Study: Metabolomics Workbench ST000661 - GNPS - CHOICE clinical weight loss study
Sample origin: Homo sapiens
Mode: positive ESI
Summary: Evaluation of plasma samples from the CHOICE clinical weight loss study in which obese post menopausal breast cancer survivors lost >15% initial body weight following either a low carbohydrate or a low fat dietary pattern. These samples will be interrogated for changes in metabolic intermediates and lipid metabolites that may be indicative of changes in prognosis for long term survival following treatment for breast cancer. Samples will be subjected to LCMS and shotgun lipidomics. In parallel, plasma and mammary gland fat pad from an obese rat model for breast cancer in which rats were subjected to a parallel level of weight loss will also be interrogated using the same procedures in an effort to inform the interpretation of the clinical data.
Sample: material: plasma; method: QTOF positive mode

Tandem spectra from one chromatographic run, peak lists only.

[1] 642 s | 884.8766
-----
250.2520   4,
264.2693   15,
266.2922   2,
269.2285   2,
278.2854   4,
287.2329   2,
392.3843   1,
537.5234   1,
551.4982   2,
563.4918   1,
563.5428   22,
565.5240   8,
577.5120   7,
579.5417   1,
585.5238   9,
591.5401   6,
599.5024   4,
600.6067   11,
601.5199   32,
602.5471   2,
603.5297   2,
611.5326   4,
614.6238   2,
625.5197   4,
626.5176   2,
627.5234   4,
628.6393   8,
849.7774   2,
867.7830   6,
881.9955   1,
882.0110   1,
882.0390   2,
884.8779   100
-----

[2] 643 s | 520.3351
-----
125.0013   11,
184.0737   80,
281.0469   5,
503.3043   9,
520.3404   100
-----

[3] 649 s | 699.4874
-----
120.9659   1,
579.5311   16,
601.5171   35,
699.4915   100
-----

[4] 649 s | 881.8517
-----
551.5038   16,
552.5075   22,
577.5223   5,
578.5229   24,
579.5314   56,
580.5363   80,
581.5419   40,
582.5425   27,
606.5514   16,
606.5784   5,
607.5623   66,
608.5656   100,
879.0181   4
-----

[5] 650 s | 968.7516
-----
177.1619   1,
259.2424   11,
601.5275   4,
619.5585   1,
647.5012   14,
669.5858   4,
671.5856   1,
671.6073   2,
883.7772   10,
910.7910   30,
951.8297   5,
968.7625   100
-----

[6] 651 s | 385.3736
-----
147.1109   7,
148.1229   5,
149.1298   1,
150.1375   1,
162.1424   4,
191.1602   5,
204.1855   1,
229.1763   3,
324.9844   5,
367.3384   8,
385.3741   100
-----

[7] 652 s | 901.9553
-----
503.4141   4,
577.5189   8,
600.5125   19,
601.5195   57,
602.5221   100,
603.5107   5,
603.5378   46,
604.5424   47,
884.7736   12
-----

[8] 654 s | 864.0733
-----
563.5389   48,
564.5410   100,
577.5200   9,
578.5222   23,
589.5556   35,
590.5588   86,
846.7996   21
-----

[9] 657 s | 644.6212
-----
244.2117   6,
369.3519   20,
370.3548   75,
370.3767   7,
370.3986   11,
371.3604   100,
644.6243   15
-----

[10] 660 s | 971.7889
-----
177.1636   1,
178.1692   1,
259.2418   5,
260.2448   3,
321.2079   1,
361.2738   1,
599.4919   1,
600.4984   1,
601.5187   2,
602.5203   4,
602.5506   1,
603.4648   1,
604.5408   2,
647.5013   1,
648.5089   3,
649.5195   6,
650.5214   11,
671.5969   3,
672.6000   7,
673.6143   3,
674.6146   5,
846.5504   1,
886.7989   1,
911.7779   1,
911.8103   2,
913.8092   1,
923.7924   1,
923.8670   1,
936.6938   1,
936.8695   1,
954.8510   3,
968.6666   1,
968.7769   1,
971.7890   100
-----

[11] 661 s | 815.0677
-----
427.0113   49,
603.0294   100,
621.0397   84,
797.0575   57,
815.0642   39
-----

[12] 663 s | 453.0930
-----
217.0174   46,
259.0645   100,
453.0982   35
-----

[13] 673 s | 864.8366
-----
476.9603   3,
563.5413   7,
565.5157   3,
565.5534   50,
577.5168   10,
579.5224   4,
591.5729   72,
605.5586   5,
806.5676   8,
847.8173   6,
864.8301   100
-----

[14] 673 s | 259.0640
-----
98.0223   1,
98.9759   4,
98.9863   2,
105.0721   1,
114.9194   1,
119.0871   1,
135.1166   1,
149.1291   1,
158.0112   10,
189.1636   2,
199.0373   1,
199.1060   1,
200.0576   1,
217.0128   3,
217.0193   8,
218.0226   14,
259.0651   100
-----

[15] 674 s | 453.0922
-----
217.0185   30,
259.0647   100,
453.0971   21
-----

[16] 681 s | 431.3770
-----
116.9688   23,
195.0362   72,
237.0832   100
-----

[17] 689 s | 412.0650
-----
217.0175   100,
218.0208   98
-----

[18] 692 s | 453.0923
-----
217.0179   30,
259.0651   100,
453.0943   27
-----

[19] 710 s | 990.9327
-----
577.5187   14,
603.0307   6,
605.5493   10,
661.6129   1,
689.6435   11,
691.6599   23,
717.6761   17,
797.0598   6,
973.0851   2,
987.8007   1,
990.9433   100
-----

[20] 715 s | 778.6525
-----
221.0479   21,
461.2964   5,
473.3304   30,
491.3408   6,
701.5521   4,
713.5706   6,
725.6129   9,
743.6194   100,
761.6342   12,
778.6582   65
-----

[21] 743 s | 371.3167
-----
116.9683   54,
134.9785   5,
184.8553   6,
195.0355   100,
268.9503   12,
310.9969   15,
329.0071   31,
353.0438   8,
355.0705   5
-----

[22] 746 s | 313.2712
-----
91.0559   82,
105.0308   6,
149.0236   100,
205.0866   25,
253.2185   9,
269.0361   8,
313.2744   21
-----

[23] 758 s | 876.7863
-----
576.5106   5,
577.5175   100,
578.5211   5,
579.5317   8,
602.5237   6,
603.5320   61,
800.6373   5,
816.6539   10,
858.7074   10
-----

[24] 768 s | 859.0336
-----
448.9937   12,
665.0045   100,
859.0325   40
-----

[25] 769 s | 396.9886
-----
128.9552   4,
174.9199   4,
203.0027   6,
217.0173   11,
238.9998   15,
277.0280   7,
314.9858   100,
336.9811   10,
338.9445   4,
396.9901   91
-----

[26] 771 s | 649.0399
-----
238.9998   24,
352.8694   4,
454.9743   12,
455.0109   100,
479.0646   5,
561.0670   4,
630.9900   27,
649.0324   24
-----

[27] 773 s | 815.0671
-----
324.9081   4,
427.0113   54,
603.0295   99,
621.0397   100,
797.0587   68,
815.0695   48
-----

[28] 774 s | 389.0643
-----
116.9689   32,
134.9790   5,
195.0367   100,
371.0552   17,
389.0658   6
-----

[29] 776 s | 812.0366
-----
441.9876   15,
515.9010   6,
618.0045   100,
812.0340   31
-----

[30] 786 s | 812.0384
-----
441.9864   12,
515.8995   5,
618.0039   100,
812.0340   32
-----

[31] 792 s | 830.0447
-----
441.9891   23,
618.0032   100,
636.0177   12,
812.0330   48,
830.0379   5
-----
